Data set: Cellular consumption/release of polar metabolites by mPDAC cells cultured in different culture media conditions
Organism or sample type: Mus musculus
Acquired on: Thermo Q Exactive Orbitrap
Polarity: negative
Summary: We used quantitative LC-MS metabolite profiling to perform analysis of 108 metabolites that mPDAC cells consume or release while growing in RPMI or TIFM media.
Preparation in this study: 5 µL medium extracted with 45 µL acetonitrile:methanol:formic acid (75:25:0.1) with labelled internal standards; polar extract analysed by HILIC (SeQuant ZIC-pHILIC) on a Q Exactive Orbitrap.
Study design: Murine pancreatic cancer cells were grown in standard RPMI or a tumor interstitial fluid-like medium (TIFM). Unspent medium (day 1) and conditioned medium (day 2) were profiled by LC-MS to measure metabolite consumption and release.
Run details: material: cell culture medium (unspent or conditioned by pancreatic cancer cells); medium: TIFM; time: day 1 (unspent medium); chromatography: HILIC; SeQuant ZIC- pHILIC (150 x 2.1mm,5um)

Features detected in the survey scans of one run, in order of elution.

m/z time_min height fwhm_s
753.657 8.17 6.9e4 15
523.368 8.17 6.8e4 9
163.114 8.17 6.6e4 72
256.742 8.17 6.0e4 15
687.964 8.17 5.9e4 12
97.521 8.17 5.8e4 14
335.148 8.17 5.6e4 15
130.847 8.17 5.4e4 11
119.313 8.17 5.3e4 16
294.405 8.17 5.0e4 15
74.209 8.17 4.9e4 9
829.242 8.17 4.8e4 9
506.350 8.17 4.7e4 12
81.552 8.17 4.6e4 15
158.589 8.17 4.5e4 7
121.235 8.17 4.3e4 12
124.003 8.17 4.1e4 32
133.802 8.17 4.0e4 15
117.436 8.17 3.6e4 18
73.909 8.17 3.3e4 9
73.602 8.17 3.2e4 12
87.046 8.17 3.1e4 26
75.796 8.17 3.0e4 12
399.130 8.19 2.4e5 20
218.054 8.19 2.3e5 21
159.499 8.19 1.7e5 15
118.042 8.19 1.6e5 15
261.053 8.19 1.3e5 20
154.072 8.19 1.0e5 14
662.401 8.19 9.7e4 14
184.063 8.19 9.5e4 52
202.050 8.19 8.6e4 15
133.993 8.19 7.1e4 19
117.930 8.19 6.9e4 121
140.073 8.19 6.6e4 57
586.765 8.19 6.6e4 9
216.295 8.19 6.4e4 14
92.470 8.19 6.4e4 16
89.044 8.19 6.4e4 11
395.752 8.19 6.0e4 13
150.205 8.19 5.9e4 15
232.614 8.19 5.7e4 15
211.733 8.19 5.5e4 15
115.956 8.19 5.4e4 16
76.040 8.19 5.2e4 14
245.160 8.19 4.9e4 15
121.884 8.19 4.8e4 15
109.794 8.19 4.6e4 12
94.773 8.19 4.4e4 15
86.409 8.19 4.1e4 19
93.443 8.19 4.1e4 14
81.197 8.19 3.8e4 14
227.528 8.19 3.6e4 9
77.757 8.19 3.2e4 7
156.068 8.21 2.6e5 13
425.126 8.21 2.5e5 18
136.053 8.21 2.2e5 14
156.094 8.21 1.5e5 11
156.028 8.21 1.0e5 11
319.144 8.21 1.0e5 12
241.097 8.21 8.9e4 14
381.119 8.21 8.6e4 18
159.440 8.21 8.6e4 13
259.050 8.21 8.2e4 19
294.400 8.21 8.1e4 15
301.903 8.21 7.1e4 12
271.321 8.21 6.8e4 12
128.692 8.21 5.5e4 15
89.206 8.21 5.4e4 14
237.872 8.21 5.0e4 9
312.354 8.21 4.9e4 18
119.946 8.21 4.9e4 7
74.213 8.21 4.2e4 15
244.966 8.21 4.1e4 11
90.031 8.21 4.0e4 18
85.199 8.21 3.4e4 9
85.030 8.21 3.2e4 14
156.097 8.23 1.5e5 19
282.036 8.23 1.0e5 22
222.052 8.23 7.9e4 16
156.131 8.23 6.0e4 9
108.030 8.23 5.6e4 11
78.919 8.23 5.2e4 43
469.738 8.23 5.1e4 7
77.015 8.23 4.9e4 6
152.924 8.23 4.4e4 9
106.024 8.23 4.1e4 8
93.007 8.23 4.1e4 16
109.239 8.23 3.8e4 9
156.060 8.25 2.4e5 6
417.141 8.25 1.3e5 18
156.095 8.25 1.2e5 13
188.419 8.25 4.7e4 11
98.025 8.25 4.2e4 25
262.107 8.27 2.6e5 14
269.089 8.27 1.3e5 9
273.103 8.27 1.1e5 12
94.978 8.27 9.4e4 9
284.027 8.27 5.3e4 6
135.046 8.27 4.6e4 9
94.990 8.27 3.9e4 15
149.316 8.27 3.8e4 6
94.972 8.27 3.7e4 14
256.238 8.27 3.0e4 44
328.166 8.27 2.9e4 9
238.130 8.29 5.9e4 36
384.167 8.29 5.1e4 9
260.109 8.29 3.3e4 8
143.073 8.29 3.0e4 8
503.104 8.31 9.7e4 24
159.501 8.31 6.9e4 5
225.073 8.31 5.7e4 12
502.107 8.31 5.5e4 12
140.987 8.31 4.4e4 25
87.009 8.31 3.9e4 48
127.898 8.31 2.8e4 8
113.000 8.31 2.7e4 43
301.128 8.33 8.4e4 9
495.118 8.33 6.3e4 9
265.150 8.33 4.7e4 7
360.014 8.33 3.1e4 7
114.935 8.33 2.9e4 23
138.021 8.33 2.3e4 15
227.080 8.35 2.4e5 13
165.021 8.35 5.8e4 55
149.047 8.35 5.4e4 11
94.990 8.35 4.4e4 5
208.995 8.35 3.8e4 8
258.003 8.35 3.7e4 17
127.949 8.35 3.6e4 8
172.994 8.35 2.6e4 23
337.036 8.37 2.5e5 17
416.010 8.37 1.9e5 17
354.035 8.37 1.6e5 15
276.014 8.37 1.1e5 13
304.983 8.37 9.5e4 9
192.913 8.37 6.7e4 35
137.988 8.37 4.7e4 13
415.013 8.37 4.3e4 15
311.171 8.37 4.1e4 36
493.987 8.37 3.6e4 19
164.037 8.37 2.8e4 18
286.973 8.39 3.2e4 12
418.007 8.39 3.0e4 14
401.046 8.39 2.0e4 7
187.099 8.39 2.0e4 6
278.987 8.41 9.0e4 13
294.024 8.41 5.2e4 17
80.966 8.41 3.0e4 19
84.013 8.41 1.9e4 11
302.675 8.43 3.0e4 12
160.099 8.43 2.5e4 13
185.008 8.45 3.9e4 12
511.998 8.45 3.3e4 19
73.030 8.45 3.1e4 21
172.966 8.45 2.9e4 24
101.025 8.47 2.3e5 13
417.009 8.47 3.8e4 13
423.972 8.47 2.9e4 8
225.001 8.47 2.3e4 10
293.178 8.49 5.2e4 57
115.004 8.49 3.8e4 19
141.018 8.49 3.4e4 14
186.108 8.49 2.8e4 11
143.109 8.49 2.5e4 35
196.905 8.51 5.3e4 33
215.058 8.51 3.1e4 24
362.061 8.51 2.6e4 25
349.727 8.51 2.4e4 13
284.270 8.51 2.0e4 36
87.978 8.51 2.0e4 6
141.925 8.51 1.9e4 32
211.051 8.53 7.3e4 11
344.130 8.53 3.4e4 19
343.066 8.53 3.2e4 11
184.038 8.53 2.2e4 27
170.084 8.53 2.0e4 24
361.010 8.54 4.1e4 15
130.052 8.54 2.6e4 21
290.896 8.54 2.5e4 29
188.114 8.54 2.2e4 11
155.948 8.56 4.3e4 29
175.956 8.56 2.1e4 27
234.930 8.56 2.0e4 23
179.058 8.58 6.7e4 18
166.959 8.58 5.8e4 42
136.045 8.58 5.0e4 12
172.967 8.58 4.4e4 21
120.058 8.58 3.9e4 13
134.974 8.58 2.9e4 22
406.906 8.58 2.6e4 26
364.039 8.58 2.5e4 12
221.157 8.58 1.9e4 8
181.083 8.60 2.3e5 12
184.090 8.60 6.6e4 10
286.061 8.60 5.0e4 12
274.883 8.60 3.3e4 23
434.031 8.60 2.8e4 11
85.030 8.60 2.7e4 35
485.137 8.60 2.6e4 25
412.095 8.60 2.1e4 21
156.945 8.62 3.9e4 25
175.063 8.62 3.9e4 13
162.962 8.62 3.8e4 23
159.042 8.62 2.3e4 12
119.082 8.62 2.2e4 8
356.053 8.64 5.9e4 13
237.952 8.64 4.0e4 30
143.036 8.64 3.2e4 44
199.956 8.64 2.5e4 32
135.031 8.66 2.5e5 11
272.885 8.66 2.2e5 32
195.907 8.66 1.8e5 35
411.093 8.66 1.0e5 27
312.902 8.66 6.3e4 18
184.970 8.66 3.7e4 35
113.025 8.66 2.8e4 18
242.054 8.66 2.6e4 18
159.560 8.66 2.3e4 12
360.014 8.66 2.2e4 15
190.074 8.66 2.2e4 12
338.007 8.68 1.7e5 11
234.923 8.68 9.4e4 25
94.984 8.68 8.2e4 20
313.011 8.68 6.6e4 11
236.955 8.68 5.8e4 29
122.969 8.68 5.5e4 35
273.885 8.68 5.1e4 30
308.998 8.68 4.0e4 12
326.143 8.68 3.3e4 14
294.906 8.68 2.6e4 19
233.976 8.68 2.5e4 32
172.938 8.68 2.0e4 21
276.105 8.68 2.0e4 7
233.926 8.70 1.5e5 25
313.933 8.70 1.4e5 27
292.894 8.70 1.0e5 21
115.034 8.70 7.0e4 11
298.916 8.70 5.9e4 23
277.966 8.70 5.7e4 29
350.864 8.70 5.5e4 19
106.070 8.70 3.7e4 10
296.085 8.70 3.6e4 12
171.053 8.70 3.1e4 11
94.991 8.70 3.1e4 35
415.985 8.70 2.5e4 14
293.893 8.70 2.4e4 19
302.003 8.70 2.3e4 27
467.145 8.70 2.1e4 21
102.057 8.72 2.1e5 17
138.989 8.72 8.6e4 52
311.904 8.72 7.3e4 23
421.001 8.72 5.0e4 13
276.024 8.72 2.8e4 14
78.919 8.74 2.4e5 5
370.872 8.74 5.6e4 20
293.980 8.74 3.1e4 10
146.047 8.74 2.8e4 20
206.952 8.74 2.3e4 25
77.970 8.74 2.2e4 33
228.934 8.76 5.0e4 26
187.093 8.76 4.6e4 11
339.202 8.76 2.4e4 7
212.053 8.78 6.2e4 16
340.990 8.78 5.4e4 8
120.013 8.78 5.0e4 13
182.033 8.78 4.7e4 10
169.851 8.78 4.6e4 7
258.984 8.78 4.6e4 12
167.853 8.78 4.4e4 7
166.015 8.78 4.0e4 8
314.933 8.78 2.4e4 27
358.883 8.78 2.4e4 24
220.938 8.78 2.2e4 32
420.858 8.78 2.0e4 20
233.108 8.80 5.7e4 12
216.020 8.80 5.4e4 8
94.972 8.80 3.8e4 14
320.898 8.80 3.2e4 26
115.004 8.80 3.2e4 11
423.976 8.80 3.0e4 8
222.767 8.80 2.5e4 7
414.879 8.80 2.4e4 21
334.995 8.80 2.3e4 16
389.986 8.80 2.3e4 8
297.920 8.80 2.1e4 24
335.052 8.80 2.0e4 7
188.941 8.82 7.2e4 37
194.942 8.82 4.8e4 25
260.982 8.82 4.3e4 12
127.898 8.82 2.6e4 10
398.876 8.82 2.0e4 27
123.903 8.84 1.3e5 8
334.859 8.84 7.4e4 12
408.842 8.84 6.3e4 10
248.947 8.84 4.6e4 8
260.732 8.84 3.2e4 12
125.901 8.84 2.8e4 6
94.991 8.84 2.7e4 24
251.065 8.86 9.2e4 17
410.840 8.86 8.8e4 8
312.854 8.86 7.1e4 12
214.785 8.86 7.1e4 7
216.782 8.86 5.5e4 7
246.949 8.86 4.2e4 8
212.788 8.86 3.5e4 5
218.780 8.86 3.3e4 4
176.819 8.86 3.0e4 14
337.901 8.86 2.5e4 30
267.020 8.86 2.3e4 7
105.001 8.88 9.0e4 49
178.817 8.88 5.5e4 10
213.786 8.88 4.6e4 6
94.985 8.88 4.5e4 16
242.963 8.88 2.5e4 8
256.881 8.90 2.3e5 13
314.851 8.90 6.1e4 12
118.993 8.90 4.5e4 92
262.998 8.90 4.4e4 8
180.814 8.90 3.2e4 10
211.788 8.90 2.5e4 5
257.821 8.92 9.0e4 5
255.824 8.92 7.4e4 5
114.021 8.92 2.6e4 28
194.053 8.94 1.9e5 19
181.073 8.94 5.9e4 14
161.844 8.94 4.1e4 6
170.835 8.96 1.9e5 11
208.928 8.96 1.6e5 13
169.835 8.96 1.4e5 11
176.906 8.96 1.4e5 14
174.908 8.96 1.3e5 14
167.838 8.96 1.1e5 11
174.830 8.96 4.8e4 7
191.058 8.96 2.9e4 6
364.892 8.98 2.5e5 14
290.908 8.98 1.4e5 18
338.032 8.98 7.8e4 8
423.953 8.98 6.9e4 10
269.903 8.98 6.5e4 7
166.838 8.98 5.3e4 7
159.847 8.98 4.7e4 6
334.967 8.98 4.6e4 6
586.757 8.98 3.6e4 8
136.937 8.98 3.3e4 16
506.356 8.98 3.1e4 8
289.911 9.00 1.9e5 13
198.081 9.00 1.6e5 13
219.047 9.00 1.5e5 11
366.889 9.00 1.3e5 17
96.961 9.00 1.3e5 6
162.844 9.00 1.0e5 12
164.841 9.00 8.3e4 7
234.058 9.00 6.6e4 8
245.045 9.00 6.3e4 8
346.882 9.00 6.2e4 8
275.101 9.00 4.6e4 6
259.057 9.00 4.3e4 8
348.879 9.00 3.8e4 7
136.879 9.00 3.2e4 10
271.900 9.00 3.2e4 10
260.054 9.02 2.0e5 11
114.032 9.02 2.0e5 10
270.900 9.02 1.8e5 13
285.048 9.02 9.5e4 8
353.057 9.02 6.7e4 7
152.873 9.02 5.8e4 18
193.817 9.02 4.5e4 6
88.041 9.02 4.1e4 11
85.176 9.02 3.9e4 11
119.946 9.02 3.1e4 8
191.021 9.02 2.6e4 11
96.976 9.04 2.6e5 19
351.060 9.04 1.8e5 10
208.947 9.04 1.4e5 11
252.069 9.04 1.2e5 12
159.500 9.04 1.1e5 19
158.035 9.04 1.1e5 11
131.958 9.04 8.2e4 19
685.195 9.04 7.2e4 13
188.418 9.04 5.0e4 34
242.105 9.04 4.2e4 8
389.893 9.04 4.2e4 8
74.191 9.04 2.5e4 8
336.901 9.06 2.1e5 14
98.963 9.06 1.8e5 8
390.889 9.06 1.8e5 12
150.888 9.06 1.3e5 15
273.103 9.06 1.1e5 20
414.879 9.06 6.2e4 10
159.439 9.06 5.8e4 24
144.137 9.06 5.5e4 20
469.731 9.06 4.4e4 11
150.205 9.06 4.2e4 12
320.557 9.06 4.0e4 8
155.718 9.06 3.4e4 8
311.914 9.08 2.5e5 13
96.956 9.08 1.7e5 13
246.059 9.08 9.6e4 19
145.052 9.08 8.8e4 14
